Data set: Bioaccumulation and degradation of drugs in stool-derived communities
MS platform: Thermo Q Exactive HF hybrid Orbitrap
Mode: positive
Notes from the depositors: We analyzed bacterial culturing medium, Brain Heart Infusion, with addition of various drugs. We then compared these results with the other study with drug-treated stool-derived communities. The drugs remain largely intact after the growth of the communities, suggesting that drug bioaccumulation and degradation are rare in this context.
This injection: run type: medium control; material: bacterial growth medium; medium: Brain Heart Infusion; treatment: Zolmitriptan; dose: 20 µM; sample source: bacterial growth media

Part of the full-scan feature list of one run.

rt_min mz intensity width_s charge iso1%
0.42 432.2383 6.8e7 2 1 26
0.42 415.2117 3.0e7 2 1 27
0.42 109.0763 9.0e7 2 1 6
0.42 141.9587 3.4e7 2 - -
0.42 123.0919 1.9e7 2 1 7
0.42 461.2946 9.5e6 2 1 28
0.43 211.1442 1.1e8 2 1 11
0.43 197.1286 4.5e7 3 1 10
0.43 110.0203 3.1e7 2 - -
0.43 328.9155 2.2e7 2 1 10
0.43 352.0956 1.5e7 2 1 15
0.43 287.8889 1.4e7 2 1 7
0.43 102.1280 1.1e7 3 1 5
0.43 132.1020 1.1e7 6 - -
0.43 105.0371 7.8e6 1 1 6
0.43 111.0919 7.7e6 2 - -
0.43 265.0973 7.7e6 2 1 14
0.43 167.1180 6.9e6 2 - -
0.43 180.1019 6.5e6 3 1 10
0.43 305.8994 6.4e6 2 1 7
0.43 84.0812 6.3e6 2 - -
0.43 154.9903 5.5e6 7 - -
0.44 245.1286 6.2e7 2 1 15
0.44 60.0450 7.9e6 8 - -
0.44 345.0534 7.7e6 3 1 17
0.44 144.0478 8.4e6 5 1 7
0.45 229.1006 2.2e7 3 1 12
0.45 152.0707 1.2e7 3 1 8
0.45 156.1020 9.6e6 6 1 9
0.45 338.0799 6.6e6 6 1 12
0.45 329.0254 5.8e6 3 1 15
0.45 153.1023 1.3e7 6 1 9
0.45 165.1024 1.1e7 3 1 10
0.46 110.0603 1.5e7 6 - -
0.47 142.0864 1.0e7 7 1 8
0.48 96.0448 6.7e6 6 1 5
0.50 125.0711 5.3e6 8 1 8
0.50 197.0009 4.8e6 2 - -
0.51 241.1547 1.1e7 4 1 13
0.52 110.0203 1.2e7 5 - -
0.52 132.1020 1.1e7 24 - -
0.52 202.1438 7.7e6 2 1 11
0.53 139.0867 3.5e7 5 1 7
0.53 93.0372 2.3e7 3 1 3
0.53 195.1129 1.3e7 4 1 11
0.54 79.0217 2.7e7 1 - -
0.54 227.1391 8.1e6 4 1 11
0.54 181.0972 5.4e6 5 1 8
0.54 100.0760 1.1e8 2 1 5
0.54 86.0605 2.4e7 2 1 4
0.54 430.2010 1.2e7 2 1 21
0.54 114.0552 7.6e6 4 - -
0.55 81.0174 1.7e7 1 - -
0.55 219.9727 5.8e7 2 1 4
0.55 261.1236 1.2e7 2 1 14
0.55 361.0483 6.1e6 2 1 15
0.55 128.5139 4.9e6 2 - -
0.56 178.9460 2.2e7 3 - -
0.56 79.0076 6.3e6 1 - -
0.56 126.4943 5.8e6 2 - -
0.57 79.0336 1.6e7 1 - -
0.57 61.0112 1.6e7 1 - -
0.57 79.0163 1.1e7 6 - -
0.57 287.1966 5.7e6 3 - -
0.57 79.0083 3.1e7 3 - -
0.58 81.0174 3.4e8 3 - -
0.58 80.0211 4.4e7 2 - -
0.58 79.0184 3.8e7 3 - -
0.58 80.0249 1.3e8 3 1 2
0.58 79.0246 4.4e7 7 - -
0.58 79.0343 3.6e7 3 - -
0.58 79.0095 2.8e7 2 - -
0.58 144.9879 2.7e7 4 - -
0.58 79.0267 2.1e7 2 - -
0.58 79.0174 2.1e7 2 - -
0.59 81.0175 3.2e8 2 1 3
0.59 80.0252 1.4e8 1 1 2
0.59 256.9600 7.2e7 6 1 5
0.59 254.9646 6.0e6 6 - -
0.60 157.0352 8.8e8 5 1 4
0.60 61.0112 2.2e7 6 1 5
0.60 80.0211 5.3e7 5 - -
0.60 63.9982 3.0e7 7 - -
0.60 62.0190 5.0e6 6 - -
0.60 101.0035 4.9e6 5 - -
0.61 79.0217 5.4e9 2 1 3
0.62 158.0346 1.4e7 5 - -
0.62 79.0216 5.6e9 4 1 2
0.62 157.0412 6.7e6 4 - -
0.63 79.0216 4.8e9 1 1 3
0.63 120.0479 1.2e7 9 - -
0.64 123.0555 1.0e8 4 1 7
0.65 79.0216 4.4e9 2 1 3
0.66 79.0216 4.0e9 2 - -
0.67 110.0603 3.9e7 9 1 7
0.67 183.1129 6.3e6 8 1 15
0.67 273.9501 4.8e6 4 - -
0.68 79.0216 3.0e9 3 1 2
0.68 261.1234 2.2e7 3 1 18
0.69 199.1078 8.4e6 4 - -
